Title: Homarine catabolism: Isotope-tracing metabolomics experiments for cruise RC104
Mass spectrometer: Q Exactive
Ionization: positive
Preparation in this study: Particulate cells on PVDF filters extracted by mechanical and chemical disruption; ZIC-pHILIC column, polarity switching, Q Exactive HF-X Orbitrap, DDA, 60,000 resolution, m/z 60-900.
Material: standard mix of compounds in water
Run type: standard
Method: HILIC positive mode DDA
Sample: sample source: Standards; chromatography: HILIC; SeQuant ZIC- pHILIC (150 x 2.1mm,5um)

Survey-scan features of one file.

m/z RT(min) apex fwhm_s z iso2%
82.5377 8.85 2.1e4 33 - -
104.0509 8.85 1.9e4 18 - -
223.0965 8.85 9.5e3 44 - -
165.0638 8.87 2.9e4 5 - -
245.9686 8.87 2.0e4 21 - -
133.0973 8.87 1.9e4 51 - -
260.1507 8.87 1.6e4 106 - -
182.0339 8.87 1.2e4 13 - -
91.0548 8.87 9.9e3 39 - -
207.0590 8.89 3.6e4 23 - -
121.3768 8.89 3.1e4 6 - -
206.0253 8.89 2.9e4 16 - -
266.0835 8.89 2.3e4 10 - -
95.5460 8.89 1.4e4 8 - -
208.1696 8.89 1.3e4 17 - -
94.0530 8.89 1.3e4 27 - -
203.9557 8.89 1.2e4 12 - -
144.1383 8.89 1.2e4 55 - -
168.0690 8.89 1.1e4 38 - -
160.6213 8.91 3.6e4 19 - -
265.0493 8.91 1.7e4 18 - -
84.0579 8.93 2.8e4 53 - -
249.1195 8.93 1.6e4 11 - -
164.1362 8.93 1.6e4 23 - -
215.0888 8.93 1.5e4 34 - -
256.2634 8.93 1.5e4 21 - -
60.0815 8.93 8.3e3 19 - -
61.0404 8.95 3.3e4 45 - -
105.0772 8.95 3.3e4 14 - -
104.1268 8.95 3.2e4 18 - -
156.1384 8.95 1.8e4 35 - -
161.9987 8.95 1.7e4 9 - -
104.0833 8.95 1.5e4 8 - -
436.3419 8.95 1.5e4 8 - -
60.0582 8.97 3.4e4 35 - -
275.0909 8.97 3.3e4 94 - -
68.0502 8.97 3.0e4 11 - -
160.1327 8.97 2.8e4 9 - -
77.0426 8.97 2.8e4 11 - -
106.0086 8.97 2.5e4 16 - -
222.0971 8.97 2.1e4 25 - -
202.9180 8.97 1.7e4 16 - -
91.0422 8.97 1.7e4 18 - -
143.0138 8.97 1.6e4 13 - -
219.9894 8.99 3.5e4 47 - -
160.0604 8.99 3.0e4 19 - -
180.0769 8.99 2.8e4 18 - -
103.0216 8.99 2.0e4 18 - -
98.0717 8.99 1.8e4 18 - -
76.0764 8.99 1.4e4 12 - -
84.0579 9.01 2.9e4 8 - -
61.0114 9.01 2.7e4 12 - -
62.0192 9.01 2.5e4 14 - -
160.1246 9.01 2.0e4 16 - -
166.9802 9.01 1.9e4 12 - -
201.0391 9.01 1.5e4 13 - -
284.9878 9.01 1.2e4 15 - -
105.0427 9.03 3.5e4 22 - -
73.0767 9.03 2.8e4 25 - -
274.0569 9.03 2.2e4 39 - -
311.9661 9.03 2.1e4 18 - -
212.0740 9.03 1.9e4 25 - -
178.1226 9.03 1.8e4 43 - -
213.0946 9.05 2.4e4 17 - -
103.0870 9.05 1.9e4 10 - -
183.1605 9.08 3.1e4 83 - -
191.1108 9.08 2.3e4 31 - -
223.0209 9.08 1.9e4 21 - -
142.0862 9.08 1.6e4 20 - -
83.0211 9.08 1.4e4 15 - -
65.0267 9.08 1.0e4 68 - -
115.9646 9.09 1.2e4 10 - -
225.9824 9.11 2.7e4 9 - -
160.0710 9.11 1.6e4 6 - -
94.0530 9.11 1.6e4 23 - -
384.3582 9.11 1.1e4 20 - -
220.0407 9.13 2.4e4 19 - -
292.1389 9.13 1.9e4 18 - -
197.0397 9.13 1.9e4 15 - -
187.1441 9.13 1.8e4 12 - -
256.2634 9.13 1.3e4 36 - -
236.1063 9.13 1.2e4 11 - -
222.1124 9.13 9.5e3 54 - -
78.9563 9.13 9.1e3 22 - -
227.9802 9.16 2.4e4 15 - -
215.0892 9.16 2.3e4 18 - -
208.1084 9.16 1.7e4 37 - -
279.0652 9.16 1.6e4 16 - -
129.1025 9.16 1.5e4 11 - -
174.0502 9.16 1.4e4 13 - -
98.9951 9.16 1.4e4 9 - -
112.0873 9.16 1.3e4 17 - -
117.0548 9.16 1.1e4 40 - -
128.0761 9.16 9.9e3 10 - -
280.0992 9.18 2.6e4 16 - -
106.0529 9.18 2.3e4 46 - -
224.1062 9.18 1.4e4 12 - -
210.0586 9.18 1.4e4 18 - -
310.1609 9.18 1.3e4 11 - -
296.0766 9.18 1.1e4 6 - -
